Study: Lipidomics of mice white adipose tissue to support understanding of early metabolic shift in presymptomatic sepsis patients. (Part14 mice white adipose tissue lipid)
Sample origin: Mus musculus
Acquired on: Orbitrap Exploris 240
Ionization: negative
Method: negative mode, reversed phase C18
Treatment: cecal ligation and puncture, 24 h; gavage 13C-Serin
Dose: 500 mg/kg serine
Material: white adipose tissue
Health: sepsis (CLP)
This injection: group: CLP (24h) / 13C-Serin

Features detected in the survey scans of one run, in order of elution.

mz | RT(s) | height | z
796.027 | 177 | 6.3e5 | 1
317.072 | 177 | 4.8e5 | -
699.050 | 177 | 4.7e5 | 1
359.083 | 177 | 4.4e5 | -
757.026 | 177 | 4.0e5 | -
1270.230 | 177 | 3.9e5 | 1
822.063 | 177 | 3.4e5 | 1
315.057 | 177 | 2.4e5 | -
783.039 | 177 | 2.4e5 | -
1307.207 | 177 | 2.3e5 | -
733.976 | 177 | 2.2e5 | -
253.773 | 177 | 2.0e5 | -
734.061 | 177 | 2.0e5 | -
690.137 | 177 | 1.7e5 | -
224.027 | 177 | 8.8e5 | -
635.150 | 177 | 8.5e5 | -
299.044 | 177 | 7.2e5 | -
225.025 | 177 | 6.8e5 | -
680.159 | 177 | 6.2e5 | -
636.151 | 177 | 5.9e5 | 1
770.996 | 177 | 4.6e5 | -
738.081 | 177 | 4.0e5 | 1
433.103 | 177 | 3.9e5 | -
760.024 | 177 | 3.1e5 | 1
767.154 | 177 | 2.7e5 | -
753.081 | 177 | 2.5e5 | -
752.043 | 177 | 2.5e5 | -
884.033 | 177 | 2.4e5 | -
502.859 | 177 | 2.4e5 | -
570.846 | 177 | 2.3e5 | -
691.137 | 177 | 2.0e5 | -
731.117 | 177 | 1.9e5 | -
1370.212 | 177 | 1.5e5 | -
779.032 | 177 | 1.5e5 | -
775.105 | 178 | 4.7e5 | 1
793.110 | 178 | 3.9e5 | 1
697.127 | 178 | 3.5e5 | 1
814.034 | 178 | 2.2e5 | -
689.138 | 178 | 2.0e5 | -
743.135 | 178 | 1.9e5 | -
227.495 | 178 | 1.8e5 | -
749.043 | 179 | 8.1e5 | -
804.058 | 179 | 6.1e5 | 1
743.052 | 179 | 3.3e5 | -
581.141 | 179 | 2.4e5 | -
770.129 | 179 | 2.3e5 | -
755.041 | 179 | 2.2e5 | -
795.031 | 179 | 5.1e5 | -
758.027 | 179 | 3.0e5 | -
768.051 | 180 | 2.0e5 | -
769.048 | 180 | 1.8e5 | -
711.075 | 180 | 2.2e5 | -
518.143 | 181 | 7.1e5 | 1
954.282 | 181 | 5.2e5 | 1
964.310 | 181 | 5.0e5 | 1
935.356 | 181 | 2.8e5 | 1
493.241 | 181 | 1.9e5 | -
494.104 | 181 | 1.7e5 | -
745.116 | 182 | 7.5e5 | 1
486.159 | 182 | 5.2e5 | 1
655.068 | 182 | 3.4e5 | -
480.170 | 182 | 3.1e5 | 1
656.068 | 182 | 2.7e5 | -
570.210 | 182 | 2.6e5 | -
505.172 | 182 | 2.2e5 | -
522.136 | 182 | 2.0e5 | -
365.884 | 182 | 1.9e5 | -
631.077 | 182 | 1.8e5 | -
445.275 | 182 | 7.2e5 | 1
393.277 | 182 | 6.5e5 | 1
505.051 | 182 | 6.2e5 | 1
791.123 | 182 | 2.5e5 | 1
457.298 | 182 | 1.6e5 | -
723.595 | 183 | 7.6e5 | 1
291.200 | 183 | 3.3e5 | 1
431.032 | 183 | 3.0e5 | 1
490.199 | 183 | 2.2e5 | -
255.822 | 183 | 1.9e5 | -
887.660 | 183 | 1.7e5 | 1
257.819 | 183 | 1.7e5 | -
808.572 | 183 | 1.6e5 | -
500.228 | 183 | 1.5e5 | -
577.172 | 183 | 1.5e5 | -
1145.592 | 183 | 1.4e5 | 1
420.068 | 184 | 1.3e6 | 1
421.226 | 184 | 1.3e6 | 1
339.200 | 184 | 1.2e6 | 1
297.153 | 184 | 1.0e6 | 1
594.395 | 184 | 9.0e5 | 1
446.160 | 184 | 7.9e5 | 1
476.085 | 184 | 7.8e5 | 1
219.892 | 184 | 7.6e5 | -
255.233 | 184 | 7.6e5 | 1
221.889 | 184 | 7.4e5 | -
417.207 | 184 | 7.3e5 | 1
219.845 | 184 | 6.9e5 | -
265.148 | 184 | 6.7e5 | -
215.868 | 184 | 6.0e5 | -
467.189 | 184 | 5.9e5 | 1
277.184 | 184 | 4.7e5 | -
656.395 | 184 | 4.7e5 | 1
239.949 | 184 | 4.5e5 | -
677.424 | 184 | 4.3e5 | 1
221.842 | 184 | 4.3e5 | -
221.025 | 184 | 4.2e5 | -
627.441 | 184 | 4.0e5 | 1
231.917 | 184 | 3.9e5 | -
217.866 | 184 | 3.7e5 | -
231.932 | 184 | 3.5e5 | -
293.179 | 184 | 3.5e5 | -
309.174 | 184 | 3.4e5 | -
414.079 | 184 | 2.9e5 | -
576.118 | 184 | 2.5e5 | 1
223.886 | 184 | 2.5e5 | -
305.215 | 184 | 2.5e5 | -
207.837 | 184 | 2.4e5 | -
517.277 | 184 | 2.3e5 | -
389.212 | 184 | 2.3e5 | -
353.200 | 184 | 2.2e5 | -
521.082 | 184 | 2.0e5 | -
747.225 | 184 | 1.9e5 | 1
837.676 | 184 | 1.8e5 | -
745.227 | 184 | 1.7e5 | 1
610.390 | 184 | 1.6e5 | -
391.097 | 184 | 1.6e5 | -
440.155 | 184 | 9.2e5 | 1
355.158 | 184 | 8.1e5 | 1
436.132 | 184 | 6.5e5 | 1
229.920 | 184 | 6.4e5 | -
374.132 | 184 | 6.3e5 | 1
636.338 | 184 | 4.2e5 | 1
225.897 | 184 | 3.7e5 | -
460.213 | 184 | 2.9e5 | 1
450.184 | 184 | 2.6e5 | 1
430.096 | 184 | 2.4e5 | -
646.366 | 184 | 2.4e5 | 1
712.372 | 184 | 2.3e5 | 1
229.874 | 184 | 1.8e5 | -
227.894 | 184 | 1.8e5 | -
703.476 | 184 | 1.8e5 | 1
486.114 | 184 | 1.7e5 | -
424.108 | 184 | 1.6e5 | -
239.903 | 184 | 1.6e5 | -
514.146 | 184 | 1.5e5 | -
384.161 | 186 | 3.4e5 | -
725.122 | 187 | 6.3e5 | 1
744.047 | 187 | 5.0e5 | 1
754.076 | 187 | 4.1e5 | 1
745.118 | 188 | 1.3e6 | 1
655.068 | 188 | 8.6e5 | 1
859.458 | 188 | 2.2e5 | 1
447.063 | 188 | 1.6e5 | -
415.115 | 188 | 1.6e5 | -
772.454 | 190 | 5.5e5 | 1
717.105 | 190 | 5.3e5 | 1
457.226 | 190 | 4.9e5 | -
248.900 | 190 | 3.3e5 | -
508.876 | 190 | 2.7e5 | -
693.112 | 190 | 1.9e5 | -
781.557 | 190 | 1.7e5 | -
310.870 | 190 | 1.6e5 | -
390.872 | 190 | 1.6e5 | -
768.156 | 190 | 1.5e5 | -
837.490 | 190 | 1.3e6 | 1
639.556 | 190 | 1.2e6 | 1
293.179 | 190 | 1.0e6 | 1
403.306 | 190 | 9.3e5 | 1
1470.181 | 190 | 7.8e5 | 1
790.587 | 190 | 7.0e5 | -
353.200 | 190 | 6.6e5 | 1
1081.905 | 190 | 6.0e5 | 1
570.211 | 190 | 5.8e5 | 1
780.520 | 190 | 5.6e5 | 1
288.936 | 190 | 5.2e5 | -
731.064 | 190 | 5.2e5 | 1
739.566 | 190 | 4.4e5 | 1
378.918 | 190 | 3.9e5 | -
729.454 | 190 | 3.8e5 | 1
203.074 | 190 | 3.5e5 | -
429.179 | 190 | 3.4e5 | -
541.165 | 190 | 3.4e5 | -
372.901 | 190 | 3.4e5 | -
1469.184 | 190 | 3.3e5 | -
541.257 | 190 | 2.6e5 | -
377.273 | 190 | 2.5e5 | -
427.178 | 190 | 2.4e5 | -
441.253 | 190 | 2.1e5 | -
706.185 | 190 | 2.0e5 | -
491.359 | 190 | 1.9e5 | -
456.862 | 190 | 1.9e5 | -
913.388 | 190 | 1.8e5 | -
806.460 | 190 | 1.8e5 | 1
1173.675 | 190 | 1.7e5 | -
524.849 | 190 | 1.6e5 | 3
845.401 | 190 | 1.5e5 | -
309.174 | 191 | 1.1e6 | 1
305.216 | 191 | 9.6e5 | 1
231.932 | 191 | 8.8e5 | 1
242.943 | 191 | 7.8e5 | -
445.275 | 191 | 5.8e5 | 1
523.252 | 191 | 5.4e5 | 1
337.205 | 191 | 5.3e5 | -
440.889 | 191 | 4.7e5 | -
320.886 | 191 | 4.7e5 | -
397.226 | 191 | 4.4e5 | -
381.231 | 191 | 4.1e5 | -
609.151 | 191 | 4.0e5 | 1
203.082 | 191 | 3.8e5 | -
310.931 | 191 | 3.8e5 | -
767.437 | 191 | 3.7e5 | -
677.135 | 191 | 3.6e5 | 1
700.168 | 191 | 3.4e5 | 1
936.419 | 191 | 3.3e5 | 1
759.539 | 191 | 3.0e5 | -
765.436 | 191 | 2.8e5 | -
468.182 | 191 | 2.6e5 | -
766.438 | 191 | 2.4e5 | -
201.071 | 191 | 2.4e5 | -
764.436 | 191 | 2.4e5 | -
415.228 | 191 | 2.3e5 | -
362.875 | 191 | 2.1e5 | -
821.115 | 191 | 1.9e5 | -
884.405 | 191 | 1.9e5 | -
769.438 | 191 | 1.8e5 | -
665.430 | 191 | 1.7e5 | -
625.124 | 191 | 1.7e5 | -
394.891 | 191 | 1.5e5 | 3
531.185 | 191 | 1.5e5 | -
612.316 | 191 | 1.5e5 | -
472.176 | 192 | 1.3e6 | 1
249.978 | 192 | 9.1e5 | -
235.926 | 192 | 7.6e5 | -
709.520 | 192 | 6.4e5 | 1
738.473 | 192 | 6.3e5 | 1
662.422 | 192 | 4.9e5 | 1
632.181 | 192 | 4.8e5 | 1
708.426 | 192 | 3.8e5 | -
486.228 | 192 | 3.1e5 | -
709.430 | 192 | 3.1e5 | -
319.231 | 192 | 3.0e5 | -
500.228 | 192 | 2.9e5 | -
343.994 | 192 | 2.8e5 | -
868.431 | 192 | 2.7e5 | -
761.438 | 192 | 2.3e5 | -
638.198 | 192 | 2.1e5 | -
425.258 | 192 | 2.0e5 | -
648.154 | 192 | 2.0e5 | -
205.988 | 192 | 2.0e5 | -
945.770 | 192 | 1.9e5 | -
522.194 | 192 | 1.8e5 | -
459.129 | 192 | 1.5e5 | -
458.228 | 192 | 1.5e5 | -
226.966 | 192 | 1.5e5 | -
799.256 | 192 | 1.5e5 | -
520.139 | 192 | 1.3e6 | -
452.119 | 192 | 9.8e5 | 1
443.223 | 192 | 5.7e5 | 1
597.079 | 192 | 5.0e5 | 1
486.159 | 192 | 4.5e5 | 1
466.171 | 192 | 4.3e5 | 1
646.427 | 192 | 3.9e5 | 1
462.147 | 192 | 3.8e5 | -
371.066 | 192 | 3.8e5 | 1
519.145 | 192 | 3.7e5 | -
457.297 | 192 | 3.6e5 | -
219.892 | 192 | 3.6e5 | -
480.170 | 192 | 3.2e5 | -
225.897 | 192 | 3.1e5 | -
540.163 | 192 | 2.5e5 | -
679.473 | 192 | 2.4e5 | -
455.318 | 192 | 2.3e5 | -
688.369 | 192 | 2.2e5 | -
608.151 | 192 | 1.9e5 | -
476.200 | 192 | 1.9e5 | -
669.120 | 192 | 1.7e5 | -
602.133 | 192 | 1.7e5 | -
728.444 | 192 | 1.7e5 | -
440.095 | 192 | 1.6e5 | -
299.026 | 193 | 4.8e5 | -
400.148 | 193 | 3.2e5 | -
857.461 | 193 | 2.1e5 | -
417.112 | 193 | 2.0e5 | -
698.398 | 193 | 1.7e5 | -
231.917 | 193 | 1.6e5 | -
224.027 | 194 | 3.7e5 | -
519.104 | 194 | 2.1e5 | -
357.013 | 194 | 2.0e5 | -
463.095 | 195 | 1.3e6 | 1
522.135 | 195 | 5.1e5 | -
1224.272 | 195 | 1.3e6 | 1
1223.273 | 195 | 1.1e6 | -
593.123 | 195 | 1.0e6 | 1
665.136 | 195 | 4.8e5 | 1
589.070 | 195 | 3.6e5 | -
508.122 | 195 | 1.5e5 | -
681.096 | 196 | 1.2e6 | 1
203.087 | 196 | 8.6e5 | -
704.016 | 196 | 6.1e5 | 1
491.090 | 196 | 5.9e5 | 1
916.307 | 196 | 5.2e5 | 1
1200.190 | 196 | 3.3e5 | -
637.130 | 196 | 2.8e5 | -
410.176 | 196 | 2.2e5 | -
606.141 | 196 | 1.6e5 | -
598.130 | 197 | 9.0e5 | 1
607.137 | 197 | 8.9e5 | 1
1124.187 | 197 | 7.9e5 | 1
906.278 | 197 | 7.2e5 | 1
668.032 | 197 | 6.5e5 | -
461.116 | 197 | 5.9e5 | 1
1128.186 | 197 | 4.9e5 | -
887.354 | 197 | 4.7e5 | -
730.039 | 197 | 4.6e5 | -
888.355 | 197 | 4.5e5 | 1
1202.186 | 197 | 3.5e5 | -
203.074 | 197 | 3.5e5 | -
626.030 | 197 | 2.6e5 | -
623.109 | 197 | 2.4e5 | -
625.031 | 197 | 2.2e5 | -
658.003 | 197 | 2.1e5 | -
627.028 | 197 | 2.1e5 | -
663.995 | 197 | 1.2e6 | 1
649.130 | 197 | 1.2e6 | 1
720.010 | 197 | 3.9e5 | 1
678.061 | 197 | 3.3e5 | -
227.495 | 197 | 1.7e5 | -
873.162 | 197 | 1.6e5 | -
734.018 | 198 | 5.4e5 | 1
748.045 | 198 | 4.6e5 | 1
848.058 | 198 | 3.0e5 | -
679.062 | 198 | 2.4e5 | -
850.056 | 198 | 2.3e5 | -
744.047 | 199 | 8.6e5 | 1
754.076 | 199 | 5.9e5 | 1
595.100 | 199 | 5.0e5 | -
645.131 | 199 | 2.7e5 | 1
597.102 | 199 | 1.9e5 | -
365.884 | 199 | 1.5e5 | -
745.117 | 199 | 7.6e5 | 1
655.067 | 199 | 4.2e5 | 1
225.025 | 199 | 3.0e5 | -
299.044 | 199 | 1.9e5 | -
452.118 | 199 | 1.5e5 | -
483.169 | 199 | 1.5e5 | -
297.047 | 200 | 1.0e6 | -
298.047 | 200 | 2.1e5 | -
656.159 | 200 | 2.0e5 | -
519.104 | 200 | 2.0e5 | -
803.105 | 201 | 5.9e5 | 1
215.868 | 201 | 4.6e5 | -
210.950 | 201 | 4.6e5 | -
256.955 | 201 | 3.9e5 | -
493.242 | 201 | 3.1e5 | -
229.921 | 201 | 2.6e5 | -
221.889 | 201 | 2.6e5 | -
478.134 | 201 | 2.6e5 | 1
229.874 | 201 | 2.4e5 | -
239.949 | 201 | 2.2e5 | -
502.137 | 201 | 2.0e5 | 1
777.071 | 201 | 1.5e5 | -
821.115 | 201 | 1.1e6 | 1
468.106 | 201 | 7.4e5 | 1
523.060 | 201 | 2.9e5 | 1
472.099 | 201 | 2.1e5 | 1
707.075 | 202 | 6.1e5 | 1
734.096 | 202 | 4.4e5 | 1
730.084 | 202 | 2.1e5 | -
231.917 | 202 | 1.9e5 | -
599.059 | 202 | 1.7e5 | 1
512.166 | 202 | 1.6e5 | 1
418.071 | 202 | 1.4e5 | 1
805.993 | 203 | 6.5e5 | 1
795.964 | 203 | 4.3e5 | 1
221.842 | 203 | 4.1e5 | -
816.021 | 203 | 2.8e5 | 1
789.066 | 203 | 2.1e5 | 1
299.002 | 203 | 1.6e5 | -
255.822 | 203 | 1.6e5 | -
799.960 | 203 | 2.2e5 | 1
430.090 | 204 | 1.8e5 | -
432.087 | 204 | 1.5e5 | -
680.057 | 205 | 3.0e5 | -
653.103 | 205 | 1.6e5 | 1
670.028 | 205 | 5.7e5 | 1
640.036 | 206 | 4.9e5 | 1
659.999 | 206 | 2.9e5 | 1
621.111 | 207 | 8.2e5 | 1
630.007 | 207 | 5.4e5 | -
632.004 | 207 | 4.8e5 | 1
652.104 | 207 | 3.0e5 | -
341.049 | 207 | 2.2e5 | -
650.065 | 207 | 1.6e5 | -
734.018 | 207 | 1.1e6 | 1
754.077 | 207 | 8.3e5 | 1
645.130 | 207 | 2.9e5 | 1
589.070 | 208 | 5.4e5 | 1
297.047 | 208 | 4.1e5 | 1
814.013 | 208 | 3.3e5 | 1
699.106 | 208 | 2.6e5 | 1
795.088 | 208 | 2.3e5 | 1
